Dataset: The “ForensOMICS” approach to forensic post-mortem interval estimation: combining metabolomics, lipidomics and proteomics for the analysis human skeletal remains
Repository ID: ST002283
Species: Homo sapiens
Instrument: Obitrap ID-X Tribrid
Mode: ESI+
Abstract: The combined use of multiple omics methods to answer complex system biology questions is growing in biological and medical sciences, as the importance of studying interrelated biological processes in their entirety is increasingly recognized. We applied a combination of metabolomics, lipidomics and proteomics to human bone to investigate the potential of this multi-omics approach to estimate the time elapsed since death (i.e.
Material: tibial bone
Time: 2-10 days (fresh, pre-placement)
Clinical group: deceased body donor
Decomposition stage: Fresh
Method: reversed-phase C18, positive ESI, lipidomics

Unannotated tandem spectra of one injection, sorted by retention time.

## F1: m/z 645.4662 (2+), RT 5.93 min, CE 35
117.0910; 10
119.6020; 6
127.7521; 7
131.0698; 7
132.9553; 7
133.0858; 64
139.7568; 6
173.4590; 100
177.1121; 29
184.4697; 8
207.4124; 8
284.2586; 9
325.0412; 10
845.5853; 11
1009.7383; 9

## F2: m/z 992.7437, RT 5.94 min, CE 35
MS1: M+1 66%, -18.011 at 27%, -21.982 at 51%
117.0913; 55
131.0555; 45
133.0859; 100
133.9946; 41
152.8554; 47
177.1123; 62
195.1464; 42
234.0948; 47
270.7535; 54
289.8755; 52
297.0426; 55
369.8131; 51
382.1433; 69
393.2599; 57
401.2222; 61
407.1114; 59
479.7707; 54
499.1284; 60
546.1012; 62

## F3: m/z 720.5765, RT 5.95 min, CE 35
89.1079; 67
96.0237; 13
142.1535; 11
149.1577; 13
181.9357; 11
184.0746; 100
259.9785; 12
282.2805; 21
375.8486; 12
512.4167; 13
542.4892; 13
606.1365; 13
669.8926; 12
701.7186; 15

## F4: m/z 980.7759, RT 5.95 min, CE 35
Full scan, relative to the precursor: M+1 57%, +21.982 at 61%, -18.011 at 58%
109.1010; 43
135.1168; 45
261.2202; 57
265.2874; 34
270.7968; 39
277.2162; 100
278.3230; 38
393.9548; 40
415.8522; 39
493.3890; 47
521.2778; 49
524.5937; 44
533.4193; 80
611.4677; 48
615.4988; 62
645.4691; 48
779.6188; 77
806.7907; 39
811.6473; 61
892.5938; 55
893.7216; 53
951.5950; 42

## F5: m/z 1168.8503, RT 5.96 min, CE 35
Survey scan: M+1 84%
119.1449; 60
133.0857; 100
173.8121; 62
228.0979; 89
228.1887; 79
234.2934; 86
415.0076; 88
765.4454; 100
1037.4043; 96
1052.2743; 94

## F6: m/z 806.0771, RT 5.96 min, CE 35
89.0596; 100
133.0858; 85
133.1114; 38
150.8649; 37
175.0958; 42
177.1116; 77
225.7370; 50
336.1027; 46
351.7637; 49
521.9239; 50
551.2858; 50
687.6625; 49

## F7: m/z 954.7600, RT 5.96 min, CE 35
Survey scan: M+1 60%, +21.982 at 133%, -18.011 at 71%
95.0856; 41
96.1293; 36
109.1010; 60
115.0513; 38
119.0860; 42
135.9413; 44
217.1594; 72
236.8770; 68
243.0216; 61
261.2218; 69
277.2159; 90
356.6968; 70
467.3746; 82
496.3111; 62
529.3877; 100
578.0681; 67
594.5833; 64
630.1297; 78

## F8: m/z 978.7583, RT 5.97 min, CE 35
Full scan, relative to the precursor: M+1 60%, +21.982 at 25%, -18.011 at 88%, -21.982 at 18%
99.8784; 25
106.1030; 26
107.0854; 37
108.0857; 30
109.1009; 34
117.9282; 31
119.0854; 39
226.7504; 43
261.3094; 49
275.2015; 47
277.2162; 71
284.2182; 45
293.2109; 100
394.7321; 56
401.6806; 46
453.1069; 50
543.0195; 54
675.7839; 49
790.2954; 47

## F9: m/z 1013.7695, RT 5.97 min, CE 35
142.1734; 59
165.1762; 69
181.9244; 87
188.8454; 83
296.7957; 79
302.3310; 86
380.0308; 91
459.4812; 89
522.4870; 89
564.6666; 100
934.2469; 89

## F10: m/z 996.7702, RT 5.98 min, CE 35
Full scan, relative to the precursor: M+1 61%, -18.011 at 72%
109.1011; 52
126.1687; 43
129.1589; 43
176.2033; 53
273.2413; 63
293.2113; 70
316.1486; 60
451.7378; 72
755.0145; 78
910.6065; 100
957.4854; 69
961.1832; 62

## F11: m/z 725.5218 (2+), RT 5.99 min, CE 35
131.0703; 7
133.0858; 100
161.1175; 11
173.4574; 67
173.4667; 22
177.1121; 52
199.1257; 9
221.1383; 25
235.4025; 8
259.2620; 7
341.3416; 19
355.7924; 10
472.6745; 9
474.2907; 8
591.3607; 7
717.5068; 8
725.5191; 20
916.5675; 9
1036.7627; 8
1124.8090; 9
1168.8522; 8
1257.9025; 8

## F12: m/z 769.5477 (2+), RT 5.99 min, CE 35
131.0701; 11
133.0858; 100
173.4554; 36
173.4649; 51
177.1121; 46
221.1383; 35
265.1648; 17
309.1910; 9
341.3412; 20
353.2179; 11
385.3700; 13
397.2451; 9
761.5351; 9
769.5479; 34
960.5913; 8
1004.6165; 13
1093.6726; 10
1168.8618; 8
1213.8881; 8
1257.9034; 11
1300.9276; 9
1345.9567; 9

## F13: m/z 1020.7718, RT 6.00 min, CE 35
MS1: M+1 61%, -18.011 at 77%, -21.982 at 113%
121.9519; 37
158.8136; 36
184.9828; 42
337.7191; 50
358.9420; 46
599.5032; 55
646.9513; 42
878.1468; 57
1020.7742; 100

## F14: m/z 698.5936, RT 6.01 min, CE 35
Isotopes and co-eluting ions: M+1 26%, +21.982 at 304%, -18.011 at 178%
84.0230; 50
137.0886; 44
142.8447; 55
176.9307; 52
184.0740; 45
209.0427; 46
211.9978; 48
237.8172; 53
311.2961; 100
340.7721; 55
403.1539; 52
453.5276; 61
455.2960; 55
612.8472; 56
678.4295; 58

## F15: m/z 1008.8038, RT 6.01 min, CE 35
117.0700; 46
117.0910; 40
133.0861; 100
152.1996; 47
162.0702; 46
168.0612; 48
172.9332; 53
177.1117; 51
181.8999; 41
222.7853; 46
237.0588; 50
265.7305; 49
277.2163; 64
418.7022; 59
434.9419; 51
493.3899; 83
527.3749; 56
533.4175; 88
535.1761; 62
615.4986; 87
640.6380; 57
640.9508; 68

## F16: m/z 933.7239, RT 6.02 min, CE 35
94.9784; 43
147.8238; 75
231.9884; 86
319.8595; 92
486.9302; 91
515.4230; 100
823.3667; 99

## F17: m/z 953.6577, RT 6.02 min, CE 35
102.9102; 28
104.9007; 30
186.1707; 41
247.8177; 40
377.8910; 45
465.0843; 49
813.2656; 50
865.5801; 100
939.2190; 49

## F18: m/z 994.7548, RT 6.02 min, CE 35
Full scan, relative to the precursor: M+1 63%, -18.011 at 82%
101.9771; 12
107.0854; 19
107.8486; 13
109.0648; 24
114.8553; 14
117.0698; 17
133.0859; 27
135.1169; 19
140.9600; 17
146.1616; 19
161.8642; 19
190.0969; 24
218.0102; 23
219.0262; 22
220.9444; 20
257.7773; 21
284.6979; 25
306.0940; 23
614.9664; 25
769.2315; 24
994.7440; 100

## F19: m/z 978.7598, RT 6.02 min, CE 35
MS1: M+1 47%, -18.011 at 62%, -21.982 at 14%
97.1244; 32
101.0789; 35
107.0714; 42
107.0854; 49
108.1300; 32
109.1012; 100
110.9169; 32
121.1011; 48
133.1010; 54
135.1167; 59
152.9868; 42
156.8370; 65
157.1021; 51
161.1320; 61
275.2010; 60
277.2160; 78
339.1912; 64
365.3741; 63
493.3897; 93
589.1011; 72
933.3107; 61

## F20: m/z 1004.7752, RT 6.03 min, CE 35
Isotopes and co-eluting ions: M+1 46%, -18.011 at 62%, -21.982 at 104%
135.1169; 67
149.9462; 60
185.9843; 74
190.2209; 100
217.0578; 74
263.0211; 75
264.2534; 74
270.8205; 81
313.0049; 77
314.3706; 70
324.1261; 85
340.4128; 88
521.1368; 89
535.7670; 95

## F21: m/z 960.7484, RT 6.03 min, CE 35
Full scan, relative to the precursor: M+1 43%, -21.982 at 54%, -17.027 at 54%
107.0532; 14
156.8379; 21
168.0848; 18
184.9078; 18
185.7790; 18
202.1321; 17
233.8445; 20
277.2165; 43
293.2113; 44
309.7395; 19
337.2749; 23
353.2313; 19
374.3404; 21
382.2790; 21
393.4821; 23
507.8741; 23
676.7951; 21
872.6296; 100
942.7097; 52

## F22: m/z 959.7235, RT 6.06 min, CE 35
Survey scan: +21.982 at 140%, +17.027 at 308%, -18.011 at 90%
100.1157; 3
102.0730; 3
105.9385; 4
107.0856; 4
186.0168; 5
232.0017; 5
243.0790; 6
273.8493; 5
279.9912; 6
316.1121; 6
371.6567; 5
647.4861; 8
654.7537; 6
871.6245; 41
941.7056; 16
959.7131; 100

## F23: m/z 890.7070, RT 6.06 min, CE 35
107.8924; 48
108.0670; 46
119.8735; 44
126.1188; 50
183.8358; 65
233.0526; 61
263.2044; 68
264.9531; 67
283.2636; 100
362.9091; 77
601.5176; 85

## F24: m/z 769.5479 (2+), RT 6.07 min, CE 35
131.0701; 8
133.0859; 100
173.4620; 99
177.1122; 47
199.1247; 9
207.6384; 8
221.1383; 24
229.6518; 16
243.1528; 7
265.1649; 7
341.3409; 14
385.3685; 10
397.2433; 7
761.5374; 14
769.5486; 25
872.5421; 10
1004.6151; 13
1036.7758; 8
1075.6447; 8
1093.6599; 8
1125.8279; 7
1257.9105; 8

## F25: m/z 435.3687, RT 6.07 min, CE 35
89.0598; 97
327.2301; 90
402.2050; 98
402.4264; 100

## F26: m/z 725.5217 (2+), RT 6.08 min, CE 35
131.0703; 9
133.0858; 100
134.0892; 11
173.4582; 65
173.4675; 11
177.1122; 59
178.1157; 8
199.1255; 8
221.1384; 30
341.3424; 17
353.2181; 9
385.3685; 9
717.5073; 16
718.0124; 11
873.5490; 9
961.5948; 10
1005.6266; 9
1049.6475; 8
1081.7942; 7
1125.8259; 8
1213.8826; 11
1214.8832; 9

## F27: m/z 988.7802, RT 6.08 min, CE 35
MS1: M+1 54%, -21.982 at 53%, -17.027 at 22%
98.9251; 25
121.9357; 33
130.1219; 31
143.1812; 39
203.9800; 44
400.0999; 51
405.9309; 48
478.0894; 54
613.4814; 100
687.4877; 48
907.7041; 63

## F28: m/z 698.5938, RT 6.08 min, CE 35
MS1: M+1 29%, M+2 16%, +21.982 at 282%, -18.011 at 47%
89.0602; 100
101.0898; 45
150.0368; 48
180.0056; 47
259.1701; 71
311.2970; 67
322.7177; 56
445.7861; 55
629.1356; 58
635.4853; 59
639.9061; 46

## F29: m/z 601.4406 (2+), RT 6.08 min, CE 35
117.0910; 20
133.0857; 69
133.4431; 11
134.0892; 12
147.6549; 13
170.1248; 12
173.4560; 62
173.4647; 100
177.1123; 23
221.1388; 17
240.1272; 13
255.5442; 16
266.8009; 13
288.4853; 15
367.2899; 15
433.4362; 15
494.5420; 16
574.8237; 14
720.1242; 15
761.3262; 17
812.4935; 16
880.4984; 15

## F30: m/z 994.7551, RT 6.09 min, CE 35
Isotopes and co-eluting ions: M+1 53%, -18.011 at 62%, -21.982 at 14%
105.0698; 24
107.0856; 25
109.0647; 24
109.1012; 48
133.0861; 26
133.1010; 28
151.1118; 25
163.1114; 29
163.1484; 25
191.1422; 24
214.1666; 27
245.8401; 27
262.9436; 29
286.3108; 27
314.2737; 33
493.3904; 39
579.6263; 35
994.7460; 100

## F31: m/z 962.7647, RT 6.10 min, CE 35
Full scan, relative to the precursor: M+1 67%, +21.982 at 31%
101.8888; 21
107.0850; 23
117.9015; 24
121.9484; 31
125.9912; 29
133.1004; 30
149.0612; 34
175.1485; 35
244.2442; 38
277.2160; 68
351.2542; 41
419.8853; 49
455.3400; 45
483.0678; 40
505.3526; 48
562.7017; 39
583.8624; 48
589.4840; 59
609.4524; 48
615.4988; 100
627.4640; 74
827.6191; 43

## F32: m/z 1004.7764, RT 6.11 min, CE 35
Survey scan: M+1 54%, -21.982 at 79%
105.0699; 41
200.2370; 44
205.1204; 46
235.8366; 45
314.0124; 54
615.4987; 100
653.9539; 66
704.2467; 52
888.6973; 72

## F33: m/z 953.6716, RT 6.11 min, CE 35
95.0853; 8
108.9431; 9
122.1168; 9
129.1439; 11
186.1644; 12
209.1058; 13
275.2006; 14
468.3872; 15
865.5787; 26
953.6752; 100

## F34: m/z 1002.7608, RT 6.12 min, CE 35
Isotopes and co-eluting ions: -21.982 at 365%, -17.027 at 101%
121.1011; 24
126.8449; 25
135.9619; 29
138.1566; 30
142.9024; 29
276.7989; 38
338.3608; 41
339.2892; 45
381.2292; 38
439.3849; 45
615.4983; 45
645.4728; 48
657.4312; 44
893.5745; 44
914.6368; 100
984.7256; 56

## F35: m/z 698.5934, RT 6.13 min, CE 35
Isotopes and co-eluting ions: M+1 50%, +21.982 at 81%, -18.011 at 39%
89.0600; 76
91.8980; 55
98.1319; 49
115.0394; 48
115.9395; 47
133.0867; 62
251.0759; 57
259.1710; 75
292.7715; 57
311.2962; 100
314.2719; 53
339.2914; 50
493.3920; 75
544.7353; 60

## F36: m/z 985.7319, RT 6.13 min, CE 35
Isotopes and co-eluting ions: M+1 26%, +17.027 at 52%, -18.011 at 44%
145.0562; 3
166.8738; 3
178.7888; 3
293.2112; 4
353.2302; 12
397.8708; 4
495.9290; 4
615.3864; 8
673.4994; 8
695.0198; 4
714.4954; 5
800.4460; 4
815.6040; 5
897.6411; 61
967.7211; 19
985.7288; 100

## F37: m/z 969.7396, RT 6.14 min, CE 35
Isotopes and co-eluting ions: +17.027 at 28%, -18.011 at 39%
109.1012; 3
116.0909; 3
126.0219; 3
138.1311; 3
234.2656; 3
353.2301; 4
383.2704; 3
448.2842; 4
673.5023; 10
687.4838; 5
815.2207; 4
969.7343; 100

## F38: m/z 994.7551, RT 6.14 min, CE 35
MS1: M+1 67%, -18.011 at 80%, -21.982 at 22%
107.0855; 48
108.8594; 17
109.1011; 22
121.1011; 21
123.1165; 19
133.0859; 28
135.1167; 21
149.1328; 29
159.1167; 22
187.9078; 23
254.2073; 26
391.7412; 30
474.1505; 33
493.9166; 25
523.1411; 26
537.6918; 27
665.9271; 30
713.2625; 26
745.0360; 28
895.7279; 37
955.0182; 27
994.7463; 100

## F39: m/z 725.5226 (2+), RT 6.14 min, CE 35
127.5216; 5
131.0703; 8
133.0858; 57
134.0891; 11
140.3968; 5
151.0604; 6
160.6622; 5
167.2717; 6
173.4614; 100
177.1122; 21
198.9386; 6
221.1387; 18
322.6953; 6
718.0112; 9
727.0326; 8
734.7940; 7
797.1007; 7
863.9383; 7
1126.8342; 10

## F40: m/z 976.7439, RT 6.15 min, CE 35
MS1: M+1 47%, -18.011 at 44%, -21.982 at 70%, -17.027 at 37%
97.1011; 36
99.0803; 39
102.8894; 35
107.0856; 49
119.0854; 38
127.0274; 45
129.0693; 41
135.1164; 66
280.0000; 59
289.1806; 83
313.0645; 61
373.3573; 62
458.1173; 65
607.8218; 64
627.4629; 67
783.7747; 68
805.9603; 79
976.7320; 100

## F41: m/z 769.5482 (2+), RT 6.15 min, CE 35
133.0858; 100
173.4603; 52
177.1122; 57
199.1250; 16
221.1384; 32
243.1518; 8
251.6651; 10
265.1651; 10
283.1753; 13
341.3421; 21
353.2175; 12
385.3692; 11
761.0313; 8
761.5347; 13
769.5486; 36
960.5971; 11
1004.6198; 9
1049.6460; 10
1092.6748; 9
1256.8955; 9
1257.9062; 10
1301.9269; 9

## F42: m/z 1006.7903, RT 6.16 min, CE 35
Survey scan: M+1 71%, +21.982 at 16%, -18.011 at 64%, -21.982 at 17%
106.9398; 22
132.9464; 28
135.0310; 27
164.9895; 40
275.2016; 47
277.2162; 48
301.6712; 36
343.7466; 37
362.7646; 41
448.4798; 41
611.6198; 42
615.4987; 100
738.1077; 45

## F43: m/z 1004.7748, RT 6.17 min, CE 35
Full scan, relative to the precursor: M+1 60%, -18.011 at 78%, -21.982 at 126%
103.0373; 42
109.1012; 58
131.0856; 62
148.0768; 57
159.0660; 63
186.2060; 65
260.1880; 70
290.1829; 82
330.1949; 71
480.3083; 69
615.5002; 100
642.1889; 71

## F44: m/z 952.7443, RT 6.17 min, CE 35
95.0856; 29
105.0697; 39
107.0855; 45
109.1013; 36
110.9318; 32
111.1223; 29
119.0856; 37
121.1012; 51
133.0857; 49
133.9105; 36
145.9185; 39
152.8106; 34
220.2596; 40
261.2214; 55
277.2164; 83
349.0657; 51
507.4093; 53
551.1595; 49
589.4833; 100
629.9757; 52
873.3033; 56
952.7403; 62

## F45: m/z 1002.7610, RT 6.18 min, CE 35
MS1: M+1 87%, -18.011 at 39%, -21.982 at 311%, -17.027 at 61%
129.0215; 41
134.9181; 42
241.1953; 50
289.1796; 94
336.4006; 54
500.6913; 53
627.4630; 100
645.4676; 60
826.5511; 67
914.6379; 98

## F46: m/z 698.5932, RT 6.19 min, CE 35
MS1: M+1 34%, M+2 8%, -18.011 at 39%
89.0600; 59
311.2968; 94
351.9268; 54
383.3363; 56
466.8592; 66
493.3927; 100
684.6046; 51

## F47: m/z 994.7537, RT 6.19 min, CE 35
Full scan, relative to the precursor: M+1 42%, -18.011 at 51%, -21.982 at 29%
107.0854; 86
109.1009; 72
111.9690; 38
119.0853; 44
121.0275; 36
133.0858; 100
137.1496; 46
143.0217; 40
161.1057; 58
163.1117; 44
170.0059; 47
202.1461; 48
220.2369; 51
319.9701; 55
335.2117; 54
350.9538; 55
556.1302; 53
599.5027; 93

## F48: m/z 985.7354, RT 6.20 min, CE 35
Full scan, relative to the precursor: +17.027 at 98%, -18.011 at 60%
102.1032; 18
103.8580; 16
109.1012; 29
114.9161; 20
143.9669; 22
216.2047; 29
225.1114; 26
410.3691; 30
415.9669; 28
427.1783; 29
599.5048; 51
623.4338; 33
898.6467; 73
968.7289; 100

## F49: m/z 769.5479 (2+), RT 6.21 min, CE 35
133.0858; 100
147.3587; 16
173.4548; 10
173.4640; 25
175.0964; 9
177.1121; 47
199.1255; 8
221.1385; 31
243.1516; 7
265.1648; 13
309.1898; 8
341.3413; 18
353.2167; 8
385.3693; 14
761.5335; 14
769.5491; 42
960.5912; 8
1049.6454; 7
1063.7740; 8
1169.8485; 9
1256.8905; 10
1257.9012; 13

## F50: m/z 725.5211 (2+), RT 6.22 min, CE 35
133.0858; 100
151.6401; 12
173.4561; 92
173.4658; 78
177.1122; 53
178.1158; 13
221.1385; 48
278.7975; 14
342.3466; 22
351.0320; 14
417.0891; 14
543.4961; 37
627.4963; 13
634.3376; 12
665.6637; 17
677.2280; 14
718.0126; 25
727.0243; 25
883.1965; 14
934.1138; 14
1084.8027; 14
1332.9292; 14

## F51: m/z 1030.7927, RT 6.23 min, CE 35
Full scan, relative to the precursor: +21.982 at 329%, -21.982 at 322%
102.1072; 46
105.0276; 48
105.0344; 48
145.1143; 66
169.9387; 90
179.0597; 82
184.9960; 63
191.9006; 83
200.0987; 77
317.7913; 85
330.8339; 91
393.4135; 86
569.0250; 100

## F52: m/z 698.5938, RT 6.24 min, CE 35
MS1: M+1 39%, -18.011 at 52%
88.0960; 38
89.0601; 67
110.8417; 41
141.0274; 40
143.9731; 41
311.2972; 100
405.4931; 48
440.7148; 48
635.4809; 44

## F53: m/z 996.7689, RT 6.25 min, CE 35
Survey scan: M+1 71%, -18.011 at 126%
105.0696; 31
107.0858; 55
109.1011; 73
119.0855; 29
129.1018; 34
131.0856; 55
136.1438; 31
145.1015; 34
148.8954; 36
154.1969; 35
163.1118; 34
165.1123; 39
179.9837; 37
192.8736; 38
232.8783; 46
254.9934; 51
267.7733; 42
277.2174; 41
351.2585; 47
467.3769; 50
493.3925; 100
505.3546; 54

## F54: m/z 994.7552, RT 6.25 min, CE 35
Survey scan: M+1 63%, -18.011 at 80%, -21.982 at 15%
107.0855; 51
109.1012; 29
111.0808; 22
115.0388; 21
119.0857; 24
119.9101; 21
121.1010; 47
133.1017; 28
135.1165; 58
149.1326; 35
151.0752; 29
271.0204; 30
277.2165; 49
329.0513; 30
333.3286; 29
385.0211; 32
388.6964; 35
410.9765; 32
415.1815; 33
971.6675; 32
994.7459; 100

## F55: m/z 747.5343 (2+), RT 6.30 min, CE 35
133.0858; 100
134.0892; 19
173.4551; 38
173.4646; 75
177.1120; 40
179.3443; 10
248.8015; 9
265.0049; 9
309.1913; 12
341.3418; 11
346.0533; 11
484.0399; 11
525.3580; 11
731.5430; 21
740.0299; 15
740.5225; 12
749.0416; 19
749.5342; 21
762.2505; 11
830.5175; 10
972.4302; 9
1383.4084; 11

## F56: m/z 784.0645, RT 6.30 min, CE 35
89.0597; 80
95.0854; 48
97.1012; 61
109.1011; 43
133.0858; 73
184.0732; 73
191.9863; 61
211.1335; 55
213.1118; 100
326.7860; 76
655.1543; 68

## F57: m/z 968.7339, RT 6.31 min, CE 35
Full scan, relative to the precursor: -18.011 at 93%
109.1011; 7
123.1170; 4
133.0859; 6
137.0957; 4
141.8547; 3
142.8329; 4
159.1178; 4
182.1917; 4
190.8738; 4
194.2150; 4
199.1408; 4
214.1888; 4
277.2155; 5
390.3165; 6
486.5149; 5
528.5460; 5
560.3439; 5
573.4862; 6
604.5628; 6
638.4907; 6
686.4677; 6
968.7221; 100

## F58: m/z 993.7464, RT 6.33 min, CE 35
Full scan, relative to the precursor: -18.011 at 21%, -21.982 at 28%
107.0854; 79
109.1013; 71
117.0697; 53
119.0854; 55
121.1012; 62
151.1116; 61
151.9413; 36
248.7651; 47
250.0417; 48
261.2204; 52
272.8165; 52
275.2002; 52
277.2163; 100
293.2106; 56
339.2906; 66
411.2133; 53
519.2064; 52
552.5148; 49
599.5049; 61
618.3354; 49
631.0898; 52
679.8251; 54

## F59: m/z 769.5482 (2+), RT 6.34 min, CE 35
131.0701; 9
133.0858; 100
173.4557; 27
173.4654; 29
175.0967; 10
177.1121; 53
199.1256; 13
221.1383; 30
243.1519; 8
265.1649; 10
341.3419; 15
353.2173; 12
385.3686; 12
635.3931; 8
761.0324; 10
761.5321; 9
769.5504; 29
960.5958; 9
1124.8213; 9
1136.6874; 11
1300.9240; 11
1345.9419; 9

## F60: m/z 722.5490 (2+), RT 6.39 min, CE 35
173.4582; 8
184.0730; 18
185.0764; 2
264.2681; 6
280.2632; 13
346.0132; 3
418.2037; 3
433.2633; 2
462.7980; 5
502.4987; 26
503.5020; 4
520.5089; 14
638.4214; 2
652.4378; 8
682.4481; 11
683.4528; 2
693.0114; 18
693.5137; 7
722.5479; 100
806.4398; 4
865.5133; 20
866.5147; 3

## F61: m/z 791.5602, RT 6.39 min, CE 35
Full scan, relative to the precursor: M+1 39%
86.0963; 5
146.9817; 11
542.4912; 65
666.4841; 44
725.5576; 100

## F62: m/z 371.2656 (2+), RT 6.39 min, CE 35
86.0963; 6
129.0545; 6
129.5241; 4
138.5297; 5
147.0652; 6
147.3529; 5
147.3627; 7
162.9467; 5
172.9521; 4
173.4539; 5
173.4633; 17
180.9574; 16
184.0732; 5
198.9679; 26
240.0310; 10
264.2685; 21
268.2646; 6
362.2598; 54
362.7617; 12
371.2653; 100
418.2039; 10
540.4470; 6

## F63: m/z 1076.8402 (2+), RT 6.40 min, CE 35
173.4583; 7
542.4908; 74
543.4943; 21
666.4833; 61
667.4868; 23
725.5571; 100
726.5604; 36
727.5628; 4
1428.1213; 17
1429.1233; 16
